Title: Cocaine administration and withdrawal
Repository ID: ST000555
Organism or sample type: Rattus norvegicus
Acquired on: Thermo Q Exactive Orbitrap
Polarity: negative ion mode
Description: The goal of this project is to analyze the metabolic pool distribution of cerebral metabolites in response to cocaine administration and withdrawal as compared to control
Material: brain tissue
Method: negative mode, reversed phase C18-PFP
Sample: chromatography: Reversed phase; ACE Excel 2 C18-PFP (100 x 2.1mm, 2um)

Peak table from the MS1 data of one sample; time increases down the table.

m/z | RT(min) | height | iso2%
420.2 | 1.58 | 1.3e4 | -
550.9 | 1.58 | 1.0e4 | -
743.3 | 1.58 | 7.7e3 | -
698.0 | 1.59 | 3.3e4 | -
229.1 | 1.59 | 1.8e4 | -
986.9 | 1.59 | 7.2e3 | -
591.3 | 1.60 | 2.7e4 | 16
697.2 | 1.60 | 2.3e4 | -
393.1 | 1.60 | 9.5e3 | -
713.0 | 1.60 | 8.1e3 | -
372.2 | 1.60 | 3.0e4 | -
369.2 | 1.60 | 2.2e4 | -
663.9 | 1.60 | 1.2e4 | -
762.0 | 1.60 | 1.2e4 | -
219.1 | 1.60 | 1.1e4 | -
945.9 | 1.61 | 1.5e4 | 14
662.9 | 1.61 | 1.3e4 | -
946.8 | 1.61 | 9.2e3 | -
364.2 | 1.61 | 6.6e3 | -
694.9 | 1.62 | 2.4e4 | -
977.7 | 1.62 | 1.7e4 | -
288.1 | 1.62 | 8.7e3 | -
870.1 | 1.62 | 8.2e3 | -
327.9 | 1.62 | 7.8e3 | -
453.2 | 1.62 | 7.2e3 | -
243.1 | 1.62 | 6.2e3 | -
768.9 | 1.62 | 2.2e4 | -
259.2 | 1.62 | 2.0e4 | -
895.9 | 1.62 | 1.4e4 | -
330.1 | 1.62 | 1.4e4 | -
316.2 | 1.62 | 1.0e4 | -
824.9 | 1.62 | 1.0e4 | -
587.2 | 1.62 | 8.2e3 | -
228.0 | 1.63 | 1.9e4 | -
134.0 | 1.63 | 1.4e4 | -
341.0 | 1.63 | 6.6e3 | -
383.2 | 1.64 | 2.7e4 | -
435.1 | 1.64 | 1.4e4 | -
540.3 | 1.64 | 1.2e4 | -
876.5 | 1.64 | 1.2e4 | -
393.2 | 1.64 | 1.1e4 | -
256.2 | 1.64 | 7.6e3 | -
419.2 | 1.65 | 1.4e4 | -
677.3 | 1.65 | 8.8e3 | -
581.4 | 1.65 | 7.4e3 | -
542.3 | 1.66 | 1.4e4 | -
590.1 | 1.66 | 1.3e4 | -
245.1 | 1.66 | 1.1e4 | -
445.2 | 1.66 | 7.1e3 | -
436.2 | 1.66 | 6.8e3 | -
162.0 | 1.66 | 6.7e3 | -
344.0 | 1.66 | 4.7e4 | 17
291.1 | 1.66 | 1.5e4 | -
287.2 | 1.66 | 6.8e3 | -
386.2 | 1.66 | 6.2e3 | -
619.0 | 1.67 | 1.1e4 | -
316.2 | 1.67 | 9.7e3 | -
650.2 | 1.67 | 9.1e3 | -
317.2 | 1.67 | 6.7e3 | -
741.2 | 1.67 | 6.2e3 | -
274.1 | 1.68 | 5.2e4 | -
437.2 | 1.68 | 4.7e4 | -
210.1 | 1.68 | 3.8e4 | -
164.1 | 1.68 | 1.8e4 | -
464.2 | 1.68 | 1.0e4 | -
247.1 | 1.68 | 9.7e3 | -
192.1 | 1.68 | 7.4e3 | -
157.1 | 1.69 | 4.7e4 | -
955.3 | 1.69 | 2.0e4 | -
269.1 | 1.69 | 1.1e4 | -
466.2 | 1.69 | 8.6e3 | -
137.0 | 1.69 | 8.3e3 | -
242.1 | 1.69 | 7.7e3 | -
266.1 | 1.70 | 1.7e4 | -
475.1 | 1.70 | 1.2e4 | -
520.1 | 1.70 | 7.8e3 | -
250.1 | 1.70 | 4.8e4 | -
400.1 | 1.70 | 3.9e4 | -
259.1 | 1.70 | 1.7e4 | -
635.3 | 1.70 | 1.1e4 | -
227.1 | 1.70 | 1.1e4 | -
160.0 | 1.71 | 3.4e4 | -
488.1 | 1.71 | 2.1e4 | 14
395.2 | 1.71 | 1.6e4 | -
314.1 | 1.72 | 2.4e4 | -
739.0 | 1.72 | 1.7e4 | -
229.2 | 1.72 | 1.1e4 | -
761.1 | 1.72 | 7.6e3 | -
194.1 | 1.73 | 2.6e4 | -
477.0 | 1.73 | 2.6e4 | -
331.1 | 1.73 | 1.8e4 | -
608.0 | 1.73 | 1.1e4 | -
495.2 | 1.73 | 7.7e3 | -
552.9 | 1.73 | 7.3e3 | -
242.1 | 1.73 | 7.2e3 | -
263.1 | 1.73 | 6.5e3 | -
244.2 | 1.73 | 6.4e3 | -
499.2 | 1.73 | 4.7e4 | 14
257.1 | 1.73 | 1.4e4 | -
258.1 | 1.74 | 2.1e4 | -
854.2 | 1.74 | 1.3e4 | 23
281.2 | 1.74 | 1.2e4 | -
447.2 | 1.74 | 7.2e3 | 18
410.1 | 1.75 | 3.7e4 | -
400.2 | 1.75 | 3.4e4 | -
288.1 | 1.75 | 2.8e4 | -
256.2 | 1.76 | 1.2e4 | -
469.3 | 1.76 | 8.2e3 | -
383.2 | 1.77 | 2.8e4 | -
396.2 | 1.77 | 7.5e3 | -
692.1 | 1.77 | 1.0e4 | -
559.1 | 1.77 | 6.5e3 | -
426.2 | 1.78 | 5.0e4 | -
535.0 | 1.78 | 4.1e4 | 13
557.1 | 1.78 | 1.3e4 | -
365.1 | 1.78 | 9.3e3 | -
547.1 | 1.78 | 8.9e3 | -
825.0 | 1.78 | 6.6e3 | 28
313.1 | 1.79 | 3.4e4 | -
499.2 | 1.79 | 2.0e4 | -
220.0 | 1.79 | 8.9e3 | -
206.0 | 1.80 | 1.9e4 | -
458.2 | 1.80 | 1.4e4 | 23
352.0 | 1.80 | 9.3e3 | -
560.1 | 1.80 | 9.3e3 | -
361.0 | 1.80 | 8.5e3 | -
684.2 | 1.80 | 2.0e4 | 24
739.0 | 1.80 | 1.2e4 | -
200.2 | 1.80 | 1.1e4 | -
442.2 | 1.80 | 8.2e3 | -
738.2 | 1.80 | 7.7e3 | -
311.1 | 1.80 | 7.4e3 | -
202.1 | 1.81 | 3.2e4 | -
190.0 | 1.81 | 2.4e4 | -
661.4 | 1.81 | 1.7e4 | -
977.0 | 1.81 | 1.6e4 | -
130.1 | 1.81 | 1.5e4 | -
593.4 | 1.81 | 1.0e4 | -
663.0 | 1.81 | 1.0e4 | -
467.1 | 1.81 | 9.3e3 | -
979.0 | 1.81 | 8.5e3 | -
999.2 | 1.81 | 6.3e3 | -
607.2 | 1.82 | 3.2e4 | -
900.1 | 1.82 | 2.9e4 | -
609.3 | 1.82 | 2.2e4 | -
522.1 | 1.82 | 1.3e4 | -
902.1 | 1.82 | 1.2e4 | 28
390.1 | 1.82 | 9.2e3 | -
924.0 | 1.82 | 6.1e3 | -
281.2 | 1.83 | 3.8e4 | -
899.6 | 1.83 | 8.1e3 | -
428.2 | 1.83 | 1.1e4 | -
525.3 | 1.83 | 8.5e3 | -
243.1 | 1.84 | 4.8e4 | -
153.1 | 1.84 | 1.7e4 | -
489.1 | 1.84 | 8.5e3 | -
759.5 | 1.84 | 8.1e3 | -
265.1 | 1.84 | 6.6e3 | -
443.2 | 1.85 | 8.9e3 | -
187.1 | 1.85 | 6.6e3 | -
341.1 | 1.86 | 1.3e4 | -
240.0 | 1.86 | 1.0e4 | -
364.2 | 1.87 | 5.2e4 | 9
541.2 | 1.87 | 1.4e4 | -
436.2 | 1.87 | 1.2e4 | -
270.1 | 1.87 | 9.2e3 | -
386.1 | 1.87 | 8.0e3 | -
593.0 | 1.87 | 6.8e3 | -
615.2 | 1.87 | 6.4e3 | -
304.1 | 1.87 | 8.9e3 | -
374.2 | 1.87 | 7.7e3 | -
377.2 | 1.87 | 6.9e3 | -
368.2 | 1.87 | 6.3e3 | -
272.1 | 1.88 | 4.4e4 | -
222.1 | 1.88 | 7.2e3 | -
452.2 | 1.89 | 8.2e3 | -
356.0 | 1.90 | 2.1e4 | -
521.2 | 1.90 | 1.7e4 | -
488.1 | 1.90 | 1.2e4 | -
597.1 | 1.90 | 7.6e3 | -
241.0 | 1.90 | 9.6e3 | -
952.7 | 1.90 | 9.3e3 | -
523.2 | 1.90 | 8.0e3 | -
285.0 | 1.90 | 6.4e3 | -
331.2 | 1.91 | 2.6e4 | -
526.3 | 1.91 | 2.4e4 | -
332.2 | 1.91 | 1.3e4 | -
894.3 | 1.91 | 8.0e3 | -
333.2 | 1.91 | 6.6e3 | -
596.3 | 1.92 | 1.1e4 | -
218.1 | 1.93 | 4.7e4 | -
311.1 | 1.93 | 3.3e4 | 17
215.2 | 1.93 | 2.5e4 | -
249.0 | 1.93 | 2.5e4 | -
540.5 | 1.93 | 2.4e4 | -
272.0 | 1.93 | 2.4e4 | -
308.2 | 1.93 | 1.5e4 | -
385.2 | 1.93 | 1.3e4 | -
358.2 | 1.93 | 1.3e4 | -
560.3 | 1.93 | 1.2e4 | -
